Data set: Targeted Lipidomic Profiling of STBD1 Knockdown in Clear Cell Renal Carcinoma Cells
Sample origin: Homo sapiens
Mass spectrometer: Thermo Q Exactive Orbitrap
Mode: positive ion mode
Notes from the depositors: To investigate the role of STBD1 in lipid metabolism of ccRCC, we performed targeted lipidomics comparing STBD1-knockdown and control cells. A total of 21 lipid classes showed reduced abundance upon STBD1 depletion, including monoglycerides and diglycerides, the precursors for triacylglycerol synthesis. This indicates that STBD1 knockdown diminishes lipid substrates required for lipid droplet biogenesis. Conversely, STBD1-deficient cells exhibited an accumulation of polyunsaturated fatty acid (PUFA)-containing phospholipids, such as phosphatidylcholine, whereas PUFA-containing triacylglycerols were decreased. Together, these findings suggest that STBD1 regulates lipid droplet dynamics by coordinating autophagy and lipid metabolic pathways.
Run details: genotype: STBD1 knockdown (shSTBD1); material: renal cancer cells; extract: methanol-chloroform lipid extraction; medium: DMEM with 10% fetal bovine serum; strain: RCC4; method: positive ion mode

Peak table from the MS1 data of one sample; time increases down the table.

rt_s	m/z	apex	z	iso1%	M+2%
357	340.3577	6.4e4	-	-	-
357	676.4914	3.2e4	-	-	-
360	629.6200	4.8e4	1	50	-
362	684.4839	8.7e4	1	47	-
362	337.3465	4.0e4	-	-	-
364	670.4682	7.9e5	1	44	10
364	653.4418	4.3e5	1	47	11
364	675.4236	3.6e5	1	45	10
364	754.5623	2.7e5	1	48	13
364	740.5468	2.5e5	1	49	11
364	519.3686	2.4e5	1	39	-
364	691.3976	2.3e5	1	43	15
364	711.4946	1.6e5	1	21	-
364	697.4791	1.5e5	1	17	-
364	712.5165	1.3e5	1	57	15
364	726.5319	9.8e4	1	52	-
364	501.3579	9.6e4	1	40	-
364	385.2946	8.6e4	-	-	-
364	698.5003	6.0e4	1	71	-
364	566.4553	4.3e4	1	48	-
364	586.5416	3.6e4	1	35	-
365	560.5045	4.3e4	1	34	-
370	585.5939	1.2e5	1	42	-
372	517.3455	6.5e4	-	-	-
372	618.4656	5.5e4	1	45	-
372	475.2988	3.8e4	-	-	-
372	792.5760	3.7e4	1	52	-
372	539.3272	3.4e4	-	-	-
373	468.4784	1.6e5	1	29	-
373	454.4989	5.3e4	1	40	-
375	776.5811	2.6e5	1	47	13
375	818.5915	3.4e4	1	47	-
378	852.5554	5.7e4	1	49	18
380	802.5961	5.2e4	-	-	-
380	774.5657	4.7e4	1	51	-
380	611.6097	4.1e4	1	46	-
381	600.5571	1.3e5	1	44	7
381	622.5393	4.1e4	1	36	-
386	752.5227	2.7e5	1	42	-
386	368.3888	2.3e5	1	22	-
388	691.3970	6.2e5	1	44	-
388	313.2736	3.0e5	1	26	-
388	817.4992	8.3e4	1	34	-
388	812.5450	8.1e4	1	64	-
388	883.5349	5.8e4	-	-	-
388	350.2667	5.8e4	-	-	-
388	801.5845	5.1e4	-	-	-
388	249.1847	4.2e4	-	-	-
388	439.3809	3.2e4	-	-	-
390	675.4226	6.7e5	1	45	9
390	698.4994	6.6e5	1	62	18
390	519.3683	4.9e5	1	29	-
390	385.2938	1.9e5	-	-	-
390	623.5038	1.3e5	1	53	-
390	696.4833	1.3e5	-	-	-
390	533.3470	9.7e4	-	-	-
390	413.2664	9.4e4	-	-	-
390	669.4667	7.7e4	-	-	-
390	652.4781	7.1e4	-	-	-
390	900.5600	6.6e4	-	-	-
390	800.5809	5.8e4	-	-	-
390	300.1445	5.6e4	-	-	-
390	905.5150	5.5e4	-	-	-
390	839.4807	5.1e4	1	65	-
390	241.2159	4.5e4	-	-	-
390	272.9696	4.4e4	-	-	-
390	377.3263	4.0e4	-	-	-
390	384.3344	3.9e4	-	-	-
390	299.2216	3.7e4	-	-	-
390	228.1047	3.5e4	-	-	-
390	408.3682	3.4e4	-	-	-
390	218.9198	3.2e4	-	-	-
391	556.5302	8.6e5	1	35	-
391	684.4832	7.1e5	1	50	13
391	578.5118	1.2e5	-	-	-
391	688.1676	1.1e5	-	-	-
391	498.4879	7.6e4	-	-	-
391	285.2422	7.1e4	-	-	-
391	241.1796	6.4e4	-	-	-
391	255.2315	5.2e4	-	-	-
391	213.1122	3.6e4	-	-	-
391	764.5227	3.1e4	-	-	-
391	1001.4728	3.1e4	-	-	-
391	209.1536	3.1e4	-	-	-
393	475.2975	9.2e5	1	28	-
393	1356.8018	8.0e5	1	75	33
393	385.2736	7.9e5	1	29	-
393	632.4806	6.2e5	1	35	-
393	1378.7846	5.2e5	1	72	33
393	838.5598	4.9e5	1	59	23
393	843.5152	4.3e5	1	48	-
393	821.5330	3.8e5	1	50	-
393	492.3240	3.1e5	-	-	-
393	618.4647	3.0e5	-	-	-
393	865.4971	2.7e5	1	45	-
393	1400.7656	1.0e5	1	97	-
393	1373.8261	8.7e4	-	-	-
393	410.3991	8.6e4	-	-	-
393	590.4341	8.0e4	-	-	-
393	575.3971	7.6e4	-	-	-
